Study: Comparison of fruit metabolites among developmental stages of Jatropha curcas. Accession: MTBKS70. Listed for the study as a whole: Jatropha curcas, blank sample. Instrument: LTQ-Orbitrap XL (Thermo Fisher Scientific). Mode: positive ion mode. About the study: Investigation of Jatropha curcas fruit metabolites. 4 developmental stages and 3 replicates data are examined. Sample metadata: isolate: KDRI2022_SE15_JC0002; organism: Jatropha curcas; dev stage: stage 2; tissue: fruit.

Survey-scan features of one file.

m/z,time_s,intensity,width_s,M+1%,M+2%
566.770,805,9.8e4,8,-,-
102.034,805,8.6e4,63,-,-
237.133,805,8.3e4,8,-,-
516.905,805,6.9e4,8,-,-
195.123,807,2.1e5,9,-,-
186.118,807,1.8e5,8,22,-
134.987,807,1.6e5,81,-,-
510.021,807,1.2e5,15,13,-
527.048,807,8.0e4,13,-,-
221.655,807,6.8e4,9,-,-
312.129,807,6.7e4,10,-,-
834.407,807,6.6e4,24,-,-
269.113,811,4.2e5,9,13,-
260.160,813,2.2e5,7,-,-
430.192,813,1.8e5,7,-,-
1118.723,813,1.6e5,64,-,-
218.060,813,1.5e5,83,-,-
304.150,813,1.1e5,7,-,-
318.166,813,9.9e4,9,-,-
317.182,813,6.4e4,7,-,-
177.034,814,5.1e5,55,-,-
199.029,814,1.5e5,81,-,-
251.034,814,9.0e4,76,-,-
343.197,814,7.5e4,9,-,-
201.993,814,7.0e4,64,-,-
209.126,816,8.5e4,7,-,-
235.174,816,7.2e4,40,-,-
215.139,818,5.8e5,20,10,-
419.213,818,4.0e5,9,15,-
506.132,818,1.8e5,11,24,-
206.048,818,1.6e5,11,-,-
180.124,818,1.4e5,9,-,-
305.086,818,1.3e5,18,-,-
143.040,818,1.1e5,79,-,-
374.182,818,8.5e4,9,-,-
476.122,818,7.8e4,13,-,-
184.133,818,7.0e4,43,-,-
300.108,820,2.9e5,13,14,-
296.124,820,1.7e5,9,-,-
138.055,820,9.2e4,13,-,-
102.013,820,8.0e4,55,-,-
239.102,822,1.9e5,9,-,-
318.202,822,9.7e4,9,-,-
276.155,822,7.8e4,7,-,-
179.013,822,7.7e4,13,-,-
166.123,824,2.8e5,11,-,-
130.008,824,2.1e5,79,-,-
520.261,824,1.3e5,7,-,-
220.154,824,1.1e5,13,-,-
286.176,824,9.5e4,7,-,-
598.534,824,8.3e4,7,-,-
361.208,824,8.3e4,9,-,-
286.128,826,1.8e5,9,-,-
449.069,826,1.3e5,13,-,-
371.037,826,1.1e5,13,-,-
312.129,826,1.1e5,9,-,-
362.156,826,8.5e4,9,-,-
355.063,827,2.2e5,13,18,-
297.059,827,1.5e5,23,-,-
334.161,827,1.3e5,7,-,-
260.160,827,1.2e5,9,-,-
351.111,827,9.8e4,11,-,-
476.139,827,9.7e4,9,-,-
206.531,827,8.0e4,13,-,-
214.517,827,7.3e4,13,-,-
305.065,827,6.6e4,11,-,-
941.355,827,6.5e4,11,-,-
682.182,829,5.9e5,9,30,-
403.045,829,5.2e5,11,16,-
689.114,829,4.2e5,9,29,-
253.118,829,2.5e5,9,15,-
227.044,829,1.7e5,11,17,-
352.055,829,1.4e5,5,-,-
171.029,829,1.4e5,11,-,-
976.452,829,1.3e5,9,67,-
259.129,829,1.2e5,13,-,-
361.172,829,1.1e5,7,-,-
537.103,829,1.1e5,13,26,-
647.145,829,1.0e5,9,-,-
687.138,829,1.0e5,9,-,-
153.018,829,9.8e4,11,-,-
153.017,829,9.3e4,11,-,-
310.140,829,8.3e4,11,-,-
279.050,829,7.1e4,13,-,-
160.097,829,6.7e4,11,-,-
629.135,829,6.5e4,9,-,-
844.235,831,1.5e5,8,-,-
209.126,831,1.2e5,8,-,-
200.121,831,8.2e4,9,-,-
447.245,831,7.2e4,8,-,-
851.167,831,6.8e4,8,-,-
294.145,831,6.7e4,8,-,-
519.092,833,3.0e5,9,18,-
417.198,833,1.9e5,8,40,-
288.192,833,1.5e5,9,-,-
517.116,833,1.4e5,9,21,-
477.124,833,9.0e4,9,-,-
235.186,833,8.0e4,86,-,-
287.557,833,6.7e4,9,-,-
1006.289,833,6.7e4,8,-,-
